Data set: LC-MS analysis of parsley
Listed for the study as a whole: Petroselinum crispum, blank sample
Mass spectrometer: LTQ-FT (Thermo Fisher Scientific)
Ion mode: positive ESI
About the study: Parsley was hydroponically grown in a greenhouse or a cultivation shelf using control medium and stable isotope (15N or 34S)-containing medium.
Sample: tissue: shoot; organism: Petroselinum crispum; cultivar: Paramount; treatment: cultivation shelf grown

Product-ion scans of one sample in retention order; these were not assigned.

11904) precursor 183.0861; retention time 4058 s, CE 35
top, above 50% of base peak: 146.9580,164.9850
mid, 4-15%: 69.0116,128.9993,141.9798
low, below 4%: 86.8998,99.0096,111.0265,123.0684,155.0662

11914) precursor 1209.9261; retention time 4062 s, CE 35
top, above 50% of base peak: 723.2938,1185.2983,1191.6545
high, 15-50%: 647.6608,961.6675,1047.9314,1052.0112,1159.6720
mid, 4-15%: 473.1392,489.2507,882.4365,889.5847,975.5775,1078.7690,1166.0088,1192.9199

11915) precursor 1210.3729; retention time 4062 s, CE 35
top, above 50% of base peak: 892.9939,1037.6111,1047.3354,1076.3545,1157.2545,1164.0852
high, 15-50%: 490.4182,517.2810,544.3284,550.3757,597.1628,631.7322,679.4701,778.0439,804.2639,850.6635,853.4983,967.2572,1031.6719,1036.3813,1046.3700,1052.5792,1054.4978,1118.0247,1126.6140,1148.2976,1150.4043,1175.7919,1177.8252,1180.8569,1183.7732,1192.0261,1193.1461,1206.6732
mid, 4-15%: 893.7360,1165.1360

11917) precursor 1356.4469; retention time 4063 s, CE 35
top, above 50% of base peak: 1198.3000
high, 15-50%: 1232.0470,1247.3757,1248.0753
mid, 4-15%: 570.4879,1146.4857,1155.0007,1183.2499,1183.8761,1192.3586,1218.9656,1225.9432,1297.2755,1303.4863,1304.3594,1338.5538
low, below 4%: 456.3573,753.6024,867.5562,1033.6989,1081.6631,1186.1357,1189.8923,1199.5012,1238.3621,1241.8196,1255.2361,1259.6250,1263.8608,1269.6433,1288.6675,1291.4781,1311.7593,1330.0055,1336.7285,1337.8304

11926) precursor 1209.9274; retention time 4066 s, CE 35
top, above 50% of base peak: 691.3458,1188.1316
high, 15-50%: 476.3210,525.4498,597.5441,695.4415,1010.5427,1047.2732,1062.0867,1174.0514

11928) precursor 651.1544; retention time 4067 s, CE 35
top, above 50% of base peak: 271.0870,519.1246
mid, 4-15%: 433.1669,565.1336
low, below 4%: 403.0894,475.2015,501.3001,632.4722,633.4874

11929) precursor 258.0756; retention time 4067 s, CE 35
top, above 50% of base peak: 240.1647
high, 15-50%: 217.0502,230.0078,239.1817
mid, 4-15%: 76.9282,143.1438,157.1209,184.9666,188.1518,212.0999,213.0678,216.1370,224.1408,227.9922,229.2695,234.9500,238.0853,243.2116,245.9291,249.1059
low, below 4%: 98.0487,120.0543,121.0292,165.0300,166.0414,170.0023,174.0587,179.0506,197.1819,200.1344,211.1511,214.1388,222.0512,241.0957,242.0922,248.0368

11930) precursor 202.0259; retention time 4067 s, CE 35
top, above 50% of base peak: 174.0198
mid, 4-15%: 146.0148
low, below 4%: 118.0325

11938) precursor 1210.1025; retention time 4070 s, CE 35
top, above 50% of base peak: 513.2748,706.1165,763.5560,956.8322,1001.1390,1034.4132,1036.4999,1167.0938
high, 15-50%: 599.5468,630.7293,745.4908,1047.4941,1091.6584,1137.3427,1189.7175

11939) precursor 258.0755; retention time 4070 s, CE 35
top, above 50% of base peak: 240.1535
high, 15-50%: 217.0829,230.0385,239.1258
mid, 4-15%: 77.0695,119.9130,123.1186,126.1588,131.1713,138.9021,158.1293,159.1317,162.9484,164.0704,164.9460,168.9821,180.1278,182.2075,199.2060,200.0344,201.9490,210.1915,213.0816,214.1456,215.1661,219.9777,221.0427,229.0625,231.1467,234.8903,236.9934,238.1609,241.0864,243.2759,248.8777
low, below 4%: 124.0268

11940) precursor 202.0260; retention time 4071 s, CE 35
top, above 50% of base peak: 173.9553
mid, 4-15%: 146.0628
low, below 4%: 117.9953

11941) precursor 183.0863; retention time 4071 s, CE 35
top, above 50% of base peak: 146.9557,164.9873
mid, 4-15%: 129.0311,141.8937
low, below 4%: 68.9372,86.8677,98.9382,111.0680,123.1328

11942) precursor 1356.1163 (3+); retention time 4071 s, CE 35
top, above 50% of base peak: 1198.2543,1796.9865
high, 15-50%: 1231.9199,1247.4844,1648.2665
mid, 4-15%: 570.5176,1154.9800,1183.2123,1183.8481,1192.4152,1218.9736,1269.6846,1303.8181,1338.1412,1338.8865,1403.9149,1404.5287,1460.8173,1534.0590,1591.3839,1748.3586,1847.6736
low, below 4%: 899.6635,1033.6333,1199.0073,1199.8143,1291.2146,1297.2446,1537.8812,1554.8798,1643.0475,1705.1970,1787.8655,1796.2582,1798.3367,1847.0535

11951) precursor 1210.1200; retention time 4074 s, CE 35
top, above 50% of base peak: 921.7787,1047.8586
high, 15-50%: 699.1544,918.9285,1007.4513,1067.8652,1090.1533,1117.8556,1165.5630
mid, 4-15%: 937.4188,1172.6932

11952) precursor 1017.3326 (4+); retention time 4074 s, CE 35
top, above 50% of base peak: 854.5424,998.6467
high, 15-50%: 308.1880,640.3800,725.5217,761.8235,815.5126,818.4014,828.3719,889.5935,994.0125,994.7188,996.4009,999.4073
mid, 4-15%: 524.3762,529.5266,600.5850,674.4694,711.4373,765.7442,836.5988,855.4113,954.3130,956.2272,958.3923,966.1390,969.7429,981.5022,985.7507,1176.7491,1201.1460,1246.9558,1250.4149,1259.5192,1288.9336,1401.1360

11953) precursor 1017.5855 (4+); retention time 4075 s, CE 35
top, above 50% of base peak: 878.5281,879.7537,970.7430,1063.9431,1155.4995
high, 15-50%: 325.7689,765.4070,769.4041,778.0776,837.1917,853.7404,854.7308,908.0341,948.3938,957.6240,980.5355,998.2070,999.0658,1027.1089,1076.6509,1126.7905,1156.1646,1183.5334,1268.8671
mid, 4-15%: 499.1541,528.0389,654.3415,855.5608,883.4800,1054.7881,1055.4200,1212.5713,1232.4921,1247.2092,1354.9851,1539.9871

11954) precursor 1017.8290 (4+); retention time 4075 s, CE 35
top, above 50% of base peak: 765.5588,878.6616,879.4669,970.9056,1155.7173,1183.3462
high, 15-50%: 644.8772,778.0088,914.3639,957.3052,998.5942,999.4575,1063.3049,1064.0195,1120.1888,1126.2122,1154.9238,1212.1068,1218.5754,1228.3378,1231.7524,1247.6631,1268.6074,1269.2997,1297.5696
mid, 4-15%: 737.0780,804.1106,850.8326,908.0050,971.7672,973.2843,985.7111,1076.9602,1146.9766,1212.9971,1304.1505

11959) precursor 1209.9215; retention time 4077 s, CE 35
top, above 50% of base peak: 594.4954,727.0215,779.6102,842.2371,858.6097,958.4734,1029.2322,1150.0079,1163.8422,1165.7673,1182.3910
high, 15-50%: 652.6857,848.6361,976.4916,1166.8873,1191.8821

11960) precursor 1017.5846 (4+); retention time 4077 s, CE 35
top, above 50% of base peak: 914.3295,957.4357,970.7183,999.7100,1063.8516,1120.2830,1155.9939
high, 15-50%: 308.1754,481.8820,530.6060,765.5933,779.5051,815.6639,850.8677,855.4343,878.6418,931.0863,971.3804,972.9987,993.2034,998.6658,1007.6981,1065.5004,1111.2747,1154.7135,1183.5753,1218.8411,1247.3639,1247.9709,1259.6453,1268.7457
mid, 4-15%: 712.4708,980.8079,986.5862,1184.1973,1640.9281

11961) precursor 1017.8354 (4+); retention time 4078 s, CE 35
top, above 50% of base peak: 878.7836,970.6234,971.2635,1063.6606,1155.3881,1247.5847
high, 15-50%: 765.4948,777.8939,851.0714,899.7726,914.1035,957.5558,998.6151,999.3634,1076.7177,1119.9799,1120.7078,1156.4421,1183.3501,1198.1617,1212.2439,1218.9785,1269.3120
mid, 4-15%: 686.8953,855.6024,865.9773,871.0508,873.3716,879.7677,958.2384,980.5521,1064.6545,1077.4867,1126.2637,1184.2231,1348.2758

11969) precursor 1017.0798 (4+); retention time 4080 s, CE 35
top, above 50% of base peak: 854.3331,970.7524,998.2020,999.5414,1155.8914,1297.2853
high, 15-50%: 308.1053,605.6193,737.9699,765.7325,777.5225,851.0598,855.3429,870.6071,879.4938,883.1794,911.2891,957.4607,981.2627,990.0023,996.9663,1000.8546,1063.6826,1076.6884,1119.8540,1154.8462,1183.4729,1247.2754,1268.6821,1653.2128
mid, 4-15%: 968.4832,1110.7599,1120.8152,1187.6110,1198.6106,1232.0010

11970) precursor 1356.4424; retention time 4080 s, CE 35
top, above 50% of base peak: 1198.2782
high, 15-50%: 1231.9565,1247.2314,1247.8604,1304.2273
mid, 4-15%: 570.5533,1154.7537,1155.4019,1183.2477,1183.9867,1189.8767,1192.6833,1200.3839,1202.0947,1218.8207,1219.4573,1241.6775,1269.5846,1291.5914,1303.2065,1337.8706,1338.8501
low, below 4%: 456.0863,753.4732,1033.8207,1038.8348,1081.4773,1111.6975,1126.8467,1129.8051,1156.6036,1186.5895,1194.3762,1199.3125,1225.8894,1336.7828

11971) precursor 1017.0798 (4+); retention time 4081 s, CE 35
top, above 50% of base peak: 854.3759,989.8127
high, 15-50%: 308.1226,474.5354,700.1194,707.9559,781.1954,836.5922,855.3580,914.3201,926.8480,957.7908,970.6908,998.1157,1063.4407,1120.5807,1154.9182,1155.5579,1210.5723,1268.8417,1449.0245
mid, 4-15%: 333.2235,341.3912,438.1891,494.3673,532.4435,628.0494,749.4716,834.6980,851.4662,879.1340,895.3689,966.4861,980.7233,998.8495,1927.2845

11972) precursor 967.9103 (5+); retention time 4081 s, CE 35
top, above 50% of base peak: 946.0513,1102.8652,1261.3472
high, 15-50%: 830.7205,872.6133,909.3624,1054.5360,1070.8613
mid, 4-15%: 410.3963,589.3027,633.8217,702.2350,743.3297,771.0730,840.2472,860.3528,902.8326,911.7238,939.0620,950.3728,1066.2432,1093.3738,1107.6312,1129.3601,1168.7339,1189.1611,1265.1671,1293.6503,1920.0637
low, below 4%: 369.2247,750.7096,932.5690,949.2568,956.7696,1047.1895,1393.4827

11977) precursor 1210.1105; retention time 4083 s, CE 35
top, above 50% of base peak: 594.5817,1191.3643
high, 15-50%: 809.7516,810.4725,947.9106,992.9238,1044.8027,1108.7308,1127.2769,1132.5693,1147.7667,1165.8154,1192.9091
mid, 4-15%: 1047.3370,1173.7574

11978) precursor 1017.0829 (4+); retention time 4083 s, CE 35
top, above 50% of base peak: 854.4979,998.3391
high, 15-50%: 737.1599,855.4049,869.8118,887.5050,970.6971,990.2186,999.4417,1120.1333
mid, 4-15%: 335.4581,435.5070,530.6470,536.1965,538.1973,613.0798,720.5209,739.0837,765.5704,818.4552,834.6112,838.8361,851.6344,863.3053,879.4032,898.4396,905.5504,936.8527,941.2273,956.2745,957.5251,973.2106,980.7711,988.4850,1063.6272,1156.5396

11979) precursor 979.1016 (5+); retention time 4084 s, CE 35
top, above 50% of base peak: 633.9658,1156.4415,1192.3650,1320.1320,1320.9573,1487.1604
high, 15-50%: 654.6031,702.2667,751.1400,752.2233,830.5491,884.9177,893.6608,945.5654,959.0351,960.0881,961.3820,1058.9949,1073.6000,1079.4546,1110.2300,1115.8916,1116.8251,1120.8268,1157.1909,1181.8623,1189.3428,1190.3500,1191.5679,1195.4897,1292.5059,1311.3024,1393.7589,1394.3994,1395.0909,1488.0873

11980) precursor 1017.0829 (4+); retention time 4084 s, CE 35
top, above 50% of base peak: 878.5532,914.3470,1063.5765,1120.5580,1154.9868,1155.8507
high, 15-50%: 765.5284,879.3173,957.6184,958.4204,970.6338,971.2418,997.9487,999.3315,1064.2129,1076.8147,1119.8521,1127.0514,1183.6421,1197.9894,1212.6522,1247.6520,1269.0408,1269.7664
mid, 4-15%: 721.4651,768.7906,794.3662,815.2985,837.4747,851.1923,908.0603,977.7529,1219.1196,1303.8534,1372.7850,1441.6522

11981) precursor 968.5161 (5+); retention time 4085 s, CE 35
top, above 50% of base peak: 946.1987,1102.8440
high, 15-50%: 872.8218,1045.2347,1103.6357,1107.4640,1261.1252,1261.8484
mid, 4-15%: 410.3725,557.3580,658.3642,902.5502,909.3218,909.9412,931.1581,935.0152,939.4859,950.0654,1017.5437,1054.7648,1070.5956,1168.5883,1212.4047,1255.7965,1356.4528
low, below 4%: 539.7703,825.1049,924.0423,1055.7186,1104.8784,1108.1926,1126.3527,1290.3802,1366.0271,1451.8606,1553.1653

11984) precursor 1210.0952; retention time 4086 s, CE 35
top, above 50% of base peak: 504.9716,1007.2023,1165.7462,1192.0143
high, 15-50%: 642.4249,724.6646,787.8196,905.3848,957.2922,967.6781,1046.7784,1122.5126,1135.1482,1191.2692
mid, 4-15%: 761.7293

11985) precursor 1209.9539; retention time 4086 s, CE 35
top, above 50% of base peak: 1134.2612,1191.6843
high, 15-50%: 526.4771,799.1208,1018.6497,1035.5846,1192.4900,1198.4248
mid, 4-15%: 737.4089

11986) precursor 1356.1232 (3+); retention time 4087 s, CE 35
top, above 50% of base peak: 1198.3142,1247.5215,1796.5844,1797.2228
high, 15-50%: 1183.4622,1218.9541,1232.0095,1304.1816,1404.1327,1461.0944,1534.3909,1591.3547,1648.2723,1847.1467
mid, 4-15%: 570.5314,1025.9197,1033.6852,1155.0007,1199.2087,1248.7207,1269.9784,1297.2694,1303.3372,1338.2891,1460.3093,1529.9554,1536.1476,1537.0977,1554.9749,1704.8995,1747.9104,1748.6852,1787.8474,1847.8444
low, below 4%: 1146.6686,1192.1787

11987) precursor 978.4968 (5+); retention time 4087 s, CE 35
top, above 50% of base peak: 1121.0972,1156.5220,1192.0439,1320.5441,1393.9395,1394.6476,1487.3558
high, 15-50%: 633.9317,654.2670,702.0414,751.1116,752.1192,830.8047,893.5260,894.5269,940.5501,950.2089,960.7916,1073.0878,1116.3308,1147.6257,1155.3999,1157.2985,1188.8525,1195.2856,1196.0063,1248.5410,1292.3405,1478.4753,1486.5558
mid, 4-15%: 618.6440,645.0757,860.3013,1052.4231,1109.6487,1488.3064

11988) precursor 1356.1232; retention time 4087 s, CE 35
top, above 50% of base peak: 1198.1094,1247.3662
high, 15-50%: 1183.3069,1192.3789,1219.0959,1231.8618,1269.5680,1303.6282
mid, 4-15%: 438.1804,474.1506,570.5504,616.1736,627.5664,822.3026,834.5524,1099.7665,1154.7720,1194.0518,1199.2234,1252.5416,1254.8645,1285.5695,1304.3625,1310.5911,1337.8003
low, below 4%: 752.4590,939.3542,1042.7605,1128.4214,1146.7295,1193.1047,1233.2922,1234.0498,1248.3108,1260.2502,1305.1863

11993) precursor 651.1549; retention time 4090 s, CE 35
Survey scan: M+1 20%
top, above 50% of base peak: 271.0679,519.2202
mid, 4-15%: 433.1837,565.1821
low, below 4%: 183.9976,403.2025,475.2555,607.4139,632.4395,633.3578

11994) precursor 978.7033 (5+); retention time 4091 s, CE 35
top, above 50% of base peak: 634.0783,1156.5071,1192.5022,1320.4786,1321.4135,1487.7523
high, 15-50%: 590.2128,618.8380,654.1052,702.0353,750.9426,751.9944,872.8450,893.4791,894.1077,945.9880,950.5021,959.0803,959.9529,960.9691,1058.9591,1073.3152,1080.1936,1109.5762,1116.3499,1120.3793,1121.3589,1157.5078,1182.0454,1189.3047,1191.5342,1195.4209,1393.7340,1394.7329,1486.8478,1488.6252

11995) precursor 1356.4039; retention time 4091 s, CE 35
top, above 50% of base peak: 1198.3611,1247.5431
high, 15-50%: 1219.1760,1231.8342,1303.9591
mid, 4-15%: 570.4241,1033.6406,1154.3555,1155.3009,1183.5416,1189.8685,1192.5402,1199.8223,1263.8098,1291.5895,1297.4492,1303.2234,1338.2288
low, below 4%: 456.2584,526.4486,553.3650,735.6494,832.8327,971.5983,1061.2914,1099.5298,1129.6724,1146.2913,1184.3199,1220.9249,1223.6213,1248.6057,1304.7087,1319.8311,1329.4719,1332.5547

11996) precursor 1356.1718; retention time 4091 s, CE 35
top, above 50% of base peak: 1198.1718,1247.3381
high, 15-50%: 1231.9452
mid, 4-15%: 570.4929,1154.8065,1183.3113,1189.9918,1199.1304,1218.8665,1220.7266,1223.7030,1248.2173,1269.9875,1291.2476,1296.0203,1297.0117,1303.6389,1304.4326,1338.5725
low, below 4%: 735.4672,780.7761,849.4210,899.7263,944.5267,983.7238,1002.9159,1033.7438,1081.6512,1082.2737,1128.9197,1129.6649,1240.4233,1320.4381,1327.8925,1332.1332,1336.1962

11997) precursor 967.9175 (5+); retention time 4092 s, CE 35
top, above 50% of base peak: 946.1920,1093.5115,1102.7261,1107.1874,1261.3369
high, 15-50%: 653.8461,772.9576,829.9570,860.4517,872.5703,909.0887,940.6678,949.9296,992.7070,1054.6917,1105.0388
mid, 4-15%: 410.2474,470.7298,557.5370,588.7867,632.0821,655.7319,748.4961,930.9752,945.2463,949.2209,991.9792,1066.2706,1069.2385,1070.4951,1073.3975,1168.3280,1257.7407,1355.8112,1421.3024,1679.1389

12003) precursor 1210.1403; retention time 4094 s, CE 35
top, above 50% of base peak: 432.6761,777.6158,792.4407,867.6422,912.7072,930.8136,1043.4059,1157.8301,1165.6667
high, 15-50%: 532.2192,757.7690,863.9836,875.5131,897.8025,1044.4856,1047.3457,1069.0106,1099.9214,1187.7822,1191.9031,1193.5679,1194.4136
